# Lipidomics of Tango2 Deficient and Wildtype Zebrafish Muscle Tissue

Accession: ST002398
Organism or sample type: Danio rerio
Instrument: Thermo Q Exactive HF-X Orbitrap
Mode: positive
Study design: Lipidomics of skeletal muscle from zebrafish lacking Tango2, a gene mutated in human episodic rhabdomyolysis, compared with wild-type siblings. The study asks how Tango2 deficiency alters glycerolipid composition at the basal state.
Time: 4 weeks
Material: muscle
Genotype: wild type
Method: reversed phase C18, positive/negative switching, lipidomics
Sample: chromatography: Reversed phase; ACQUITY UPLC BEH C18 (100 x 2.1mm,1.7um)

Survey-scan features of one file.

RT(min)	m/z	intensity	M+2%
10.17	313.2737	3.6e6	-
10.19	615.4989	4.7e7	10
10.19	1642.1815	3.2e7	87
10.19	730.5748	1.8e7	-
10.19	669.5457	1.8e7	-
10.19	335.2580	1.7e7	-
10.19	597.4883	1.7e7	-
10.19	936.6489	1.7e7	-
10.19	604.5381	9.3e6	-
10.19	844.6223	8.2e6	-
10.19	1549.1794	8.2e6	-
10.19	1515.0630	7.8e6	-
10.19	1654.1944	6.0e6	-
10.19	856.5826	5.9e6	-
10.19	595.5104	4.9e6	-
10.21	736.5284	3.7e7	-
10.21	736.5731	1.2e7	-
10.21	1438.1430	4.7e6	-
10.21	1656.1946	4.3e6	-
10.21	550.5203	4.3e6	-
10.21	496.3400	3.0e6	-
10.23	607.5089	5.2e7	-
10.23	826.5957	4.4e7	-
10.23	385.2738	4.0e7	-
10.23	1496.0451	3.2e7	70
10.23	633.5257	2.6e7	-
10.23	756.5907	2.3e7	-
10.23	364.2611	1.8e7	-
10.23	1452.0988	1.3e7	64
10.23	1561.2013	1.3e7	-
10.23	712.5727	1.3e7	-
10.23	1514.1678	1.1e7	-
10.23	1485.1617	1.0e7	-
10.23	770.5107	9.4e6	-
10.23	1487.1626	7.9e6	-
10.23	663.5349	7.0e6	-
10.23	1461.1410	4.1e6	-
10.23	226.1204	3.1e6	-
10.23	1353.3728	2.8e6	-
10.25	766.5752	5.5e7	-
10.25	804.5915	3.4e7	-
10.25	1522.0667	2.9e7	53
10.25	1473.1600	2.6e7	35
10.25	1534.1113	2.0e7	-
10.25	1440.1033	1.8e7	30
10.25	1489.1766	1.6e7	-
10.25	804.5537	1.5e7	-
10.25	1464.0350	1.4e7	-
10.25	1563.2185	1.3e7	-
10.25	1511.1788	1.3e7	-
10.25	1495.0832	1.1e7	-
10.25	556.5306	1.1e7	-
10.25	1502.1276	1.0e7	-
10.25	868.5866	1.0e7	-
10.25	266.2843	9.2e6	-
10.25	508.2829	8.4e6	-
10.25	538.5199	6.4e6	-
10.25	790.5942	5.2e6	-
10.25	1549.0971	4.7e6	-
10.25	292.2999	4.5e6	-
10.25	727.5686	4.2e6	-
10.25	354.2793	4.1e6	-
10.25	605.5404	3.0e6	-
10.27	752.6078	5.2e7	-
10.27	1490.0561	3.5e7	-
10.27	495.5266	2.0e7	-
10.27	1562.1148	1.3e7	-
10.27	1458.0563	1.2e7	58
10.27	1500.0950	1.1e7	-
10.27	390.2769	6.4e6	-
10.27	1451.1505	5.1e6	-
10.27	577.4835	4.9e6	-
10.27	306.2793	4.6e6	-
10.27	299.2581	4.0e6	-
10.27	559.4725	3.7e6	-
10.29	1466.1220	4.4e7	49
10.29	1499.1771	4.3e7	-
10.29	1525.1932	3.0e7	-
10.29	531.5479	2.1e7	-
10.29	1526.1054	2.0e7	-
10.29	1484.0648	1.6e7	60
10.29	512.5311	1.1e7	-
10.29	1462.0839	9.8e6	-
10.29	289.3231	9.6e6	-
10.29	665.5143	9.5e6	-
10.29	270.3064	7.5e6	-
10.29	928.6429	7.3e6	-
10.29	822.5397	6.9e6	-
10.29	483.5267	5.0e6	-
10.29	1507.2333	4.4e6	-
10.29	1648.4514	2.5e6	-
10.31	1488.0947	1.7e7	-
10.31	1560.1767	1.1e7	-
10.31	1598.1790	9.4e6	-
10.31	682.5385	8.0e6	-
10.31	1477.1680	7.7e6	-
10.31	749.6161	5.0e6	-
10.33	1508.0666	2.9e7	46
10.33	1550.1174	2.7e7	-
10.33	836.5469	2.5e7	-
